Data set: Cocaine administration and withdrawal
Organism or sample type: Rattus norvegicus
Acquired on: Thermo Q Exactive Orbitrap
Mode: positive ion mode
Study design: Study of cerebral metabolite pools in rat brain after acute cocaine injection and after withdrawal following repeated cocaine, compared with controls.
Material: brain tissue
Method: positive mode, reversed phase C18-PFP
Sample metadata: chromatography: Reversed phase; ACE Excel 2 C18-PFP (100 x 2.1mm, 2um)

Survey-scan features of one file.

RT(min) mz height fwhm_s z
5.72 614.2 4.3e4 6 -
5.72 593.4 3.8e4 10 -
5.72 490.7 3.8e4 2 1
5.72 303.3 3.3e4 4 -
5.72 683.3 2.8e4 5 -
5.72 899.6 2.7e4 5 -
5.72 348.2 1.1e5 2 -
5.72 692.2 1.0e5 23 1
5.72 337.2 9.9e4 3 1
5.72 353.3 8.9e4 2 -
5.72 615.0 5.3e4 2 -
5.72 852.7 5.1e4 3 -
5.72 298.3 4.7e4 3 -
5.72 616.0 4.4e4 4 -
5.72 547.8 3.9e4 3 1
5.72 605.4 3.7e4 3 -
5.72 604.4 3.4e4 4 -
5.72 367.3 3.0e4 6 -
5.72 878.7 3.0e4 9 -
5.72 922.4 2.9e4 4 -
5.72 665.3 2.7e4 3 -
5.72 731.5 2.6e4 4 -
5.73 616.6 3.4e4 4 -
5.73 903.8 3.3e4 16 1
5.73 901.7 3.0e4 10 -
5.73 479.0 2.9e4 4 -
5.73 366.2 2.9e4 3 -
5.73 655.4 2.7e4 2 -
5.73 504.5 2.7e4 5 -
5.73 502.3 2.7e4 4 -
5.73 387.2 2.7e4 3 -
5.74 639.4 6.1e4 3 -
5.75 538.3 1.0e5 4 1
5.75 145.2 8.4e4 13 -
5.75 191.2 6.1e4 23 -
5.75 196.9 3.1e4 9 -
5.75 129.2 2.8e4 28 -
5.76 381.3 7.4e4 2 -
5.76 361.3 7.1e4 3 -
5.76 720.6 5.5e4 2 -
5.76 308.2 3.8e4 4 -
5.76 95.7 3.5e4 4 -
5.76 383.4 3.2e4 3 -
5.76 196.1 2.8e4 13 -
5.77 537.6 3.3e4 6 -
5.78 192.2 3.1e4 23 -
5.78 829.2 2.6e4 4 -
5.78 888.6 2.6e4 12 -
5.79 300.2 1.0e5 2 -
5.79 315.1 6.1e4 2 -
5.79 324.2 3.9e4 2 -
5.79 329.3 3.7e4 4 -
5.81 332.1 4.6e4 3 -
5.81 86.5 4.4e4 4 -
5.82 204.2 2.7e4 11 -
5.83 171.2 3.2e4 11 -
5.83 375.3 4.2e4 1 -
5.83 611.4 4.0e4 38 -
5.83 693.2 3.6e4 5 -
5.83 898.5 3.5e4 9 -
5.83 329.8 3.0e4 4 -
5.83 809.7 2.9e4 6 -
5.84 633.1 4.9e4 6 -
5.84 634.3 3.9e4 2 1
5.84 808.4 3.0e4 4 -
5.84 598.2 2.9e4 4 -
5.84 373.6 2.8e4 3 -
5.85 645.6 4.5e4 5 -
5.85 374.2 4.1e4 4 -
5.85 582.3 3.7e4 5 -
5.85 881.9 3.4e4 19 -
5.85 581.6 3.0e4 6 -
5.86 896.5 1.1e5 22 1
5.86 416.9 1.1e5 1 -
5.86 872.5 9.3e4 16 1
5.86 815.8 6.4e4 2 1
5.86 758.4 5.0e4 3 1
5.86 614.2 4.3e4 4 -
5.86 405.6 4.2e4 3 -
5.86 408.4 3.8e4 2 -
5.86 793.2 3.7e4 2 -
5.86 600.9 3.5e4 3 -
5.86 794.2 3.4e4 3 -
5.86 906.2 3.3e4 3 -
5.86 284.4 3.2e4 4 -
5.86 592.4 3.1e4 10 -
5.86 879.7 2.9e4 11 1
5.86 683.3 2.7e4 4 -
5.86 193.1 2.7e4 12 -
5.86 766.3 2.6e4 4 -
5.86 647.6 2.6e4 4 -
5.87 160.4 6.7e4 4 -
5.87 599.1 4.7e4 2 -
5.87 397.2 4.0e4 3 -
5.87 673.6 3.0e4 5 -
5.88 368.7 6.8e4 4 -
5.88 845.9 4.9e4 3 -
5.88 603.4 4.2e4 3 -
5.88 613.5 3.6e4 16 -
5.88 95.6 3.5e4 3 -
